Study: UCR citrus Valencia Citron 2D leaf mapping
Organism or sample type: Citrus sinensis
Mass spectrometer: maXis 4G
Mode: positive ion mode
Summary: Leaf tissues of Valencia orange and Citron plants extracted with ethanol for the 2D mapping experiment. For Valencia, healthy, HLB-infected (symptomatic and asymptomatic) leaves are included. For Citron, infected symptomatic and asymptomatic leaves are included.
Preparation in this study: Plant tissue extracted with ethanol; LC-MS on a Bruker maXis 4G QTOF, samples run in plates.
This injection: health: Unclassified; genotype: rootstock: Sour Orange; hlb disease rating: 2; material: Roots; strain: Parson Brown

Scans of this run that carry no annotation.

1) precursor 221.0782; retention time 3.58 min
strong (>30%): 193.0812 221.0779
medium (5-30%): 123.8368 147.0412 160.0367 162.0611 163.0355 171.0441 176.0515 194.9879 199.9883 204.0844 205.0436 206.0592

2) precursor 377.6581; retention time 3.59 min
strong (>30%): 377.6557
medium (5-30%): 354.6550 368.6534
weak (<5%): 296.1268 328.0939 339.6527 340.1537 354.1506 355.1562 360.1472 362.6547 363.1546 369.1527 369.6689

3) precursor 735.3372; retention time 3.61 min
strong (>30%): 377.6591 692.3366 735.3433
medium (5-30%): 207.0632 362.6512 368.6528 376.6653 378.1615 664.3420 693.3420 708.3357 710.3528 716.3620 720.3273

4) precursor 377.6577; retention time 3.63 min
strong (>30%): 377.6581
medium (5-30%): 362.6503 368.6518
weak (<5%): 235.0714 247.1065 283.1162 312.1227 332.1418 340.6546 354.1493 354.6609 355.1543 363.6680 369.1551

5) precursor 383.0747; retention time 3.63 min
strong (>30%): 105.0324
medium (5-30%): 106.0350 207.0682 221.0770 383.0767
weak (<5%): 135.1192 161.0564 169.0116 233.0426 247.0831 263.9243 287.2471 304.0822 352.0945

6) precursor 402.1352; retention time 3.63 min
strong (>30%): 105.0332 269.0856 278.0867 298.0919 350.1127
medium (5-30%): 137.0227 217.0617 221.0316 226.0695 235.0724 289.0850 325.1000 341.1060 402.1342

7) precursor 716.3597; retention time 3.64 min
strong (>30%): 714.3840 716.3640
medium (5-30%): 145.0242 147.0444 167.0687 169.1321 197.1300 207.0629 254.1129 255.1824 311.1667 347.0656 369.1753 688.3691

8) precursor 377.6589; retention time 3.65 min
strong (>30%): 377.6582
medium (5-30%): 127.0964 259.0971 276.0977 278.3116 297.1101 306.0858 319.1413 336.0979 353.6685 357.1343 363.0741 375.0982 375.6590

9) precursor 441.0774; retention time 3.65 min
strong (>30%): 441.0804
medium (5-30%): 100.0475 169.0636 175.0392 204.2315 209.0852 278.1272 291.0369 308.1595 315.1382 319.0368 325.1018 395.1344 431.1317

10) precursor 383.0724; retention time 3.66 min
strong (>30%): 105.0330
medium (5-30%): 106.0351 137.0574 175.0362 201.1328 207.0666 210.1015 337.0711 340.0947 363.1228 366.0970 381.1351 381.2057 383.0682

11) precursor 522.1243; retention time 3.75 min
strong (>30%): 274.0715 522.1216
medium (5-30%): 179.0708 207.0639 275.0745
weak (<5%): 133.0284 137.0531 222.1943 228.0599 231.0495 234.9919 391.1304 473.1390 498.5032

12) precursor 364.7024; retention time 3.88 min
strong (>30%): 86.0958 136.0756
medium (5-30%): 137.0596 174.0915 180.0620 205.0692 224.1018 242.1102 267.0793 282.1428 283.1457 332.1696 334.1761 339.1614

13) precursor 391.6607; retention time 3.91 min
strong (>30%): 391.6609
medium (5-30%): 136.0764 187.0968 279.1335 312.1115 360.1426 371.1939 382.6542 383.1636
weak (<5%): 212.0954 231.0309 246.1213 288.1414 295.1014

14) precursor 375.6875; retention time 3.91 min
strong (>30%): 366.6812 375.6873
medium (5-30%): 130.0653 170.0560 277.1299 302.0857 316.9735 318.1031 352.6730 357.0804 360.6872 367.1390 367.1850 367.6916

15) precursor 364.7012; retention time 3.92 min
strong (>30%): 86.0948
medium (5-30%): 136.0728 224.0961 242.1072 332.6694 339.1289 339.1625 354.1791
weak (<5%): 138.1273 158.0995 185.0885 270.0635 308.1543 334.6709

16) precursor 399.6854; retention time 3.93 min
strong (>30%): 361.6797 376.6806 377.1808
medium (5-30%): 250.0659 330.1773 370.6785 376.1827 380.1741
weak (<5%): 95.0847 238.0314 296.1307 362.1669 377.6784 396.8477

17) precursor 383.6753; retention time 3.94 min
strong (>30%): 383.6749
medium (5-30%): 368.6718 374.6701 375.1741
weak (<5%): 273.1395 326.1609 360.6707 361.1705 361.6742 369.1693 369.6690 370.1776 375.6758 376.6847

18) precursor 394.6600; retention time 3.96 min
strong (>30%): 270.1351 279.1429
medium (5-30%): 87.0078 195.1151 213.0956 249.1067 251.1110 258.1178 277.1095 288.1476 322.1436 331.1483 383.1517 383.6548

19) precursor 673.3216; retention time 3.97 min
strong (>30%): 325.2146 465.2975 466.3009 533.2353 534.2407
medium (5-30%): 143.0831 207.0645 211.1465 223.1489 429.2230 447.2859 569.3084 570.3130 673.3154

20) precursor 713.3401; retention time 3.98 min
strong (>30%): 685.3440 713.3432
medium (5-30%): 159.0893 256.1427 284.1393 376.1460 381.1909 588.2874 642.3035 643.3070 686.3483
weak (<5%): 167.1149 195.1121 212.1405

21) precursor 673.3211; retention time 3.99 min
strong (>30%): 325.2171 465.2982 533.2361
medium (5-30%): 169.1018 173.1286 177.0566 183.1196 205.1258 207.0656 326.2192 345.0930 534.2446 601.2676 673.3240

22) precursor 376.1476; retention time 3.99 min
strong (>30%): 130.0638 376.1486
medium (5-30%): 137.0596 157.1078 172.1284 199.0693 211.0850 215.0232 233.0605 317.0990 332.1158 343.1085 354.1270 369.1741

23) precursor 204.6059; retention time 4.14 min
strong (>30%): 193.0992 202.0994
medium (5-30%): 110.9797 122.0308 131.0383 137.0248 158.0584 162.0975 167.0614 169.0563 175.0391 184.0920 189.0389 199.0656

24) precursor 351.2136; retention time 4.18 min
strong (>30%): 351.2163
medium (5-30%): 121.1031 123.0399 181.1253 186.9203 191.0732 197.0937 201.0223 225.0835 257.1152 281.1288 331.1741 331.6718 333.1158

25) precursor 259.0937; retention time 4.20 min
strong (>30%): 259.0965
medium (5-30%): 201.0554 205.0487 215.0574 217.0478 218.0521 227.0710 229.0494 243.0538 244.0676 252.9527
weak (<5%): 141.0497 217.0970 254.9639

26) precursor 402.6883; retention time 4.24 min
strong (>30%): 402.6885
medium (5-30%): 130.0638
weak (<5%): 131.0681 170.0578 247.1179 280.1339 338.1613 339.1512 353.1656 353.6643 388.6880 389.1941 389.6960 395.6972

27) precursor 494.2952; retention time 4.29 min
strong (>30%): 494.2910
medium (5-30%): 111.0427 229.1437 233.0744 245.1394 255.0260 261.0287 293.1408 362.1585 373.1805 431.2338 449.0139 459.0865 460.0378

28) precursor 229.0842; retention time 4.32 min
strong (>30%): 229.0864
medium (5-30%): 152.0591 175.0387 183.1482 204.9678 213.0549
weak (<5%): 130.0775 131.0493 133.0216 145.0639 159.0469 174.0973 176.0387 187.0403

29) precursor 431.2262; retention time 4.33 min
strong (>30%): 187.0951 431.2288
medium (5-30%): 101.0575 111.0419 129.0535 169.0837 227.1255 245.1389 314.0710 373.1890 383.4377 392.1840 411.1908 428.8163

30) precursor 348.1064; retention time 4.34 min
strong (>30%): 233.1862 333.0787 348.1031
medium (5-30%): 116.0675 175.0384 193.0466 204.9108 252.0474 258.1203 276.0511 291.1005 300.0433 323.1545 334.0850

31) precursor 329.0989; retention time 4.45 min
strong (>30%): 329.1013
medium (5-30%): 203.0298 240.0756 268.0719 269.0756 283.1064 296.0663 314.0764 327.1593
weak (<5%): 144.9830 197.1298 221.9307 267.0664 314.0315

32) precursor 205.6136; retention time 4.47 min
strong (>30%): 194.1056 203.1114
medium (5-30%): 83.0840 124.9901 158.0061 167.0211 170.0959 175.0300 175.0956 176.0989 180.1133 185.1032 194.8286 199.0594

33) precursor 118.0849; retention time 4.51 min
strong (>30%): 118.0845
medium (5-30%): 91.0542 97.0082

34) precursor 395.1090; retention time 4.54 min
strong (>30%): 395.1107
medium (5-30%): 146.0353 150.0921 224.1626 340.1121
weak (<5%): 120.0905 124.0747 149.0944 243.0674 306.9382 335.1665 340.1414 365.0512 382.0861

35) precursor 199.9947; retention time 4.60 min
strong (>30%): 128.0542 129.0743 141.0705 145.0628 157.0623 157.9986 158.0774 163.1477 171.0798 175.9734 176.9784 184.0863 199.9984
medium (5-30%): 146.0679

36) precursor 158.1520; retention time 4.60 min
strong (>30%): 158.1531
medium (5-30%): 97.0062 102.0910 106.9895 125.0006 129.9804 133.9794
weak (<5%): 116.9746

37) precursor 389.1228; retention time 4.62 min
strong (>30%): 389.1282
medium (5-30%): 137.0587 149.0181 183.1123 205.0268 244.0389 256.8848 284.0860 308.9075 310.1430 330.3854 358.0249 359.0764 374.1028

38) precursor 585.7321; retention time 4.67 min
strong (>30%): 585.7377
medium (5-30%): 130.0611 159.0919 188.0687 306.1346 327.0989 414.1810 414.6905 423.1827 454.8093 456.1983 465.0949 521.7333 532.6736

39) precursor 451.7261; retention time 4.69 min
strong (>30%): 451.7257
medium (5-30%): 437.7237
weak (<5%): 109.0953 181.0596 206.1035 257.1060 261.1257 300.9212 310.1454 328.1545 370.8860 388.7048 401.9273 438.2314

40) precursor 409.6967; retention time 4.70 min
strong (>30%): 409.6974
medium (5-30%): 130.0637
weak (<5%): 168.1022 170.0626 299.0966 314.1370 331.6686 345.1723 360.1813 374.1833 387.1721 395.6983 396.2030 400.6877

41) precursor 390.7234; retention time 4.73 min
strong (>30%): 86.0954 159.0909 284.1390
medium (5-30%): 130.0635 143.0827 171.0903 200.1012 210.0845 256.1434 297.1397 326.7033 334.1693 341.1591 355.2025

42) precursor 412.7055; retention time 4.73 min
strong (>30%): 410.1983 410.6997
medium (5-30%): 130.0640 409.6963 411.2018 412.7063
weak (<5%): 131.0680 360.6808 396.1986 402.7028

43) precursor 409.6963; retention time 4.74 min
strong (>30%): 409.6966
medium (5-30%): 130.0636
weak (<5%): 131.0669 170.0607 331.6732 339.1547 344.1545 345.1691 360.1801 360.6819 367.1877 374.1794 395.6997 396.2038

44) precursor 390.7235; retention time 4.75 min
strong (>30%): 86.0955 256.1421
medium (5-30%): 115.0817 129.0648 130.0611 143.0801 159.0891 243.1463 277.1713 320.6696 324.0625 349.2164 352.1587 370.1842

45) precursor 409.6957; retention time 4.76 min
strong (>30%): 409.6973
medium (5-30%): 130.0635
weak (<5%): 131.0658 326.1495 339.1542 341.1554 344.1599 345.1720 360.1810 360.6833 371.1927 374.1777 386.6923 395.6932

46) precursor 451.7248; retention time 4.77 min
strong (>30%): 451.7257
medium (5-30%): 402.7042
weak (<5%): 109.1035 258.1147 295.1599 314.6670 323.1595 398.3299 402.1913 403.2153 409.7009 437.7221 443.2354 443.7429

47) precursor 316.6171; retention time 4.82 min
strong (>30%): 282.0934
medium (5-30%): 95.0468 149.0590 273.0931 283.0954 286.1203 291.0999 294.1019 315.0825
weak (<5%): 129.0664 216.0780 268.1021 282.0491 285.0977

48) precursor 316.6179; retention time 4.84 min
strong (>30%): 282.0925
medium (5-30%): 95.0108 149.0565 195.0660 221.0887 260.0957 273.0901 291.1006 294.1032 305.1082
weak (<5%): 215.0786 237.0865 284.0916 296.1028

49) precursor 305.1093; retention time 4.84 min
strong (>30%): 282.0926 294.1011
medium (5-30%): 133.1021 144.0527 221.0846 231.1108 251.1292 272.1061 273.0876 283.0980 291.0974 293.0535 295.1135 302.0722

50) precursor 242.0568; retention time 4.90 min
strong (>30%): 88.9907 159.0194 170.0351 181.0125 189.0254 197.0985 204.0154 205.0095 212.0335 222.0183 230.0312 231.0241 232.0644 236.0438

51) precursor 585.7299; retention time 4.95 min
strong (>30%): 135.0822 405.7068 421.1721 585.7352
medium (5-30%): 139.0707 250.0497 276.8929 311.0745 340.1153 388.2206 415.1948 471.6844 567.1675 578.7180

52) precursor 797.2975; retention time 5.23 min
strong (>30%): 395.1665
medium (5-30%): 396.1685 425.1183
weak (<5%): 395.0717 397.1715 426.1228

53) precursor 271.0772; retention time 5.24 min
strong (>30%): 233.0384 251.0385 260.0716
medium (5-30%): 181.0173 191.9403 203.0260 213.0367 217.0163 224.0319 236.0137 242.0394 252.0589 257.0650 271.0762

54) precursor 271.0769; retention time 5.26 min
strong (>30%): 233.0387 251.0317 252.0578 257.0635
medium (5-30%): 105.8493 190.0211 210.0192 212.0194 214.0524 218.0180 236.0116 242.0230 242.0425 261.0931

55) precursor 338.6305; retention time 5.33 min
strong (>30%): 81.0324 98.9744 116.9854 135.0784 158.0100 176.0197 216.1092 229.0973 234.0891 243.0945 252.1008 337.1049
medium (5-30%): 134.9954 274.0979

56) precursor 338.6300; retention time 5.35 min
strong (>30%): 158.0074 243.0965 337.1047
medium (5-30%): 116.9851 134.9926 148.0593 153.0034 216.1099 219.0203 234.0851 250.1109 265.0904 273.1038 323.0298

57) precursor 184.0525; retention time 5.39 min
strong (>30%): 141.9587 143.0154 161.0354 170.0445 179.0482
medium (5-30%): 84.9579 92.9872 123.0295 134.0459 155.0461 156.1386 156.1611 170.1484 182.0514

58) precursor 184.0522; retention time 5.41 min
strong (>30%): 170.0428 179.0444
medium (5-30%): 84.9559 118.9460 133.9712 146.0267 156.1343 159.9571 159.9744 162.9495 166.0296 169.9950 177.9796 184.0509

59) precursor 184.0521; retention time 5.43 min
strong (>30%): 170.0389 179.0463
medium (5-30%): 113.9691 117.9781 123.0420 125.9866 142.9709 159.9675 160.9648 161.0360 162.0382 170.0661 172.0340 182.0411

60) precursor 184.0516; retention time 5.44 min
strong (>30%): 161.0337 170.0403 179.0431
medium (5-30%): 113.9626 120.0270 133.0105 152.0260 159.9618 169.9947 173.0446 173.1298 175.0381 177.9792 182.0498

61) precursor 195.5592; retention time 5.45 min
strong (>30%): 161.0349 170.0400 179.0449 193.0564
medium (5-30%): 133.0398 152.0300 173.0431 174.9677 182.0487 184.0553
weak (<5%): 128.0626 129.0688 135.0432 164.0405

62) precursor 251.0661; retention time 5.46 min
strong (>30%): 251.0687
weak (<5%): 121.0316 173.0827 174.0738 204.0475 229.0833 235.9560 237.0329 245.1064

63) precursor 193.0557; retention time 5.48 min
strong (>30%): 161.0353 170.0408
medium (5-30%): 116.0612 129.0716 133.0398 152.0300 155.0773 161.1667 162.0408 164.0190 165.0660 171.0439 179.0456 181.2107

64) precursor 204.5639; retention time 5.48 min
strong (>30%): 152.0266 160.0154 161.0344 170.0359 172.0247 192.0350
medium (5-30%): 108.9555 116.9726 133.0407 173.0987 178.0587 179.0416 183.0323 193.0370

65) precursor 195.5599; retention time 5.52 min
strong (>30%): 161.0351 170.0377 174.9696
medium (5-30%): 116.9639 127.1012 133.0383 147.0112 152.0277 162.0320 170.2124 178.9438 182.0492 184.0510 193.0521

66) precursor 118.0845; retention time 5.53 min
strong (>30%): 118.0839
medium (5-30%): 115.5003
weak (<5%): 102.4406

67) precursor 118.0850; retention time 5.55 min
strong (>30%): 118.0849
medium (5-30%): 94.9399

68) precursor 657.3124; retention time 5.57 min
strong (>30%): 657.3093
medium (5-30%): 187.0948 413.1727 453.2099
weak (<5%): 227.0889 233.0024 245.1396 388.0619 414.1914 453.1590 454.2045 463.3623 486.8022 654.1615

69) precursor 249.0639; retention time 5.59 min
strong (>30%): 187.0319 219.0394 222.0304 226.0479 227.0543 229.0247 238.0319 238.0632 238.9022 249.0611
medium (5-30%): 147.0133 197.0294 221.0297 226.9579

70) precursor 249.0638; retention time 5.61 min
strong (>30%): 174.0140 197.0265 199.1879 219.0361 226.0479 229.0245 230.0471 235.0292 236.0335 236.1223 238.0666 247.0609
medium (5-30%): 221.7482 237.9976

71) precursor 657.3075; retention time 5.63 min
strong (>30%): 657.3096
medium (5-30%): 413.1777 453.2128
weak (<5%): 187.0934 209.0800 227.0856 245.1344 251.8875 267.1236 355.1329 375.1037 414.1842 453.1318 454.2054

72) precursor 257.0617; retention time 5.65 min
strong (>30%): 198.0183 203.0110 218.0339 222.0126 227.0395 229.0493 234.0409 234.9371 237.0238 241.0327 243.0500 246.0658 252.9540 257.0653

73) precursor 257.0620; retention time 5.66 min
strong (>30%): 186.9210 198.9200 205.0405 218.0312 226.9937 227.0352 229.0479 230.0500 234.9513 237.0226 237.2211 248.9359 250.9390
medium (5-30%): 200.9462

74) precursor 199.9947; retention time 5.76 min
strong (>30%): 176.9780 199.9969
medium (5-30%): 155.9710 157.9992 162.9117 162.9742 174.9828 176.0081 181.9771 183.1353 194.0101 194.9898 197.0295 197.0552

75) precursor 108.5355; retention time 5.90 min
strong (>30%): 98.5116
medium (5-30%): 87.0025 97.5152

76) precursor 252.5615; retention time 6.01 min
strong (>30%): 226.0316 235.0350 241.0534 250.0630
medium (5-30%): 202.9437 211.0234 211.9796 224.7648 228.7465 233.7378 234.0458 239.9431 242.9183 243.0376

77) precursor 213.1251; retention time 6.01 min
strong (>30%): 213.1249
medium (5-30%): 76.0320 129.0677 133.9787 141.0758 143.9995 159.0778 161.9902 180.0654 182.1100 183.0757 183.1057 195.1159 197.0894

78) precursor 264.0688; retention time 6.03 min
strong (>30%): 192.9790 194.0901 198.9501 199.9257 214.0792 226.0287 235.0360 241.0630 242.0520 246.0492 250.0600 253.0557 253.1208 262.0681

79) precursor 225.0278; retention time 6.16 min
strong (>30%): 141.0117 202.0125 211.0166
medium (5-30%): 126.0081 140.0297 160.0217 163.9802 174.9800 198.1055 202.9611 203.0087 212.0151 223.0270 225.0301

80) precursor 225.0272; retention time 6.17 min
strong (>30%): 141.0145 202.0150 211.0174
medium (5-30%): 76.9276 113.0153 142.0202 145.9670 162.9960 181.0164 191.9423 192.1059 200.9972 214.0240 223.0276

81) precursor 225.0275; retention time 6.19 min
strong (>30%): 140.0253 141.0140 174.9834 184.9660 202.0091 211.0184 212.0156 214.0231 225.0274
medium (5-30%): 81.0331 120.9545 203.0059 213.0013 215.2419

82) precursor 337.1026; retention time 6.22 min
strong (>30%): 335.2189 337.1013
medium (5-30%): 241.9626 247.9173 277.0034 277.3245 278.1313 291.8532 294.9183 299.9053 309.0909 313.0953 328.8900 335.1709

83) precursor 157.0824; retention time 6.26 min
strong (>30%): 157.0849
medium (5-30%): 74.9276 90.9783 97.0055 106.9894 113.0154 115.9995 116.9722 125.0054 125.0365 133.9764 142.9843

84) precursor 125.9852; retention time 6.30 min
strong (>30%): 84.9577
medium (5-30%): 80.0453 89.9383 119.9450 120.9852 125.9816
weak (<5%): 113.9780

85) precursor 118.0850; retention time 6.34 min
strong (>30%): 118.0849
medium (5-30%): 97.0260

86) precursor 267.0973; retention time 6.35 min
strong (>30%): 267.1000
medium (5-30%): 179.0579 187.0262 195.1336 198.9648 202.9494 213.0828 221.9267 225.0383 226.9744 235.0041 235.9105 247.3060 264.9733

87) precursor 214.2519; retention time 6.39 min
strong (>30%): 143.9941 162.0049 214.2534
medium (5-30%): 85.0309 120.9788 151.9372 167.0107 169.0215 169.0788 184.0508 185.0257 195.1380 197.9380 201.9103

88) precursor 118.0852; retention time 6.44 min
strong (>30%): 118.0847
medium (5-30%): 75.0529

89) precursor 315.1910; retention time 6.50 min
strong (>30%): 149.0558 315.1936
medium (5-30%): 84.9588 194.9256 198.9575 216.9668 265.0265 269.1212 274.9079 287.9028 290.0717 308.9086 312.1655 313.1016

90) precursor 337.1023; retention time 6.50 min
strong (>30%): 337.1063
medium (5-30%): 163.0566 177.0479 218.0713 235.1294 272.9024 273.0309 287.1886 290.8834 294.9145 299.9030 306.8777 326.9141 333.0504

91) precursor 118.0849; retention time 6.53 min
strong (>30%): 118.0862
medium (5-30%): 101.9855
weak (<5%): 79.0008
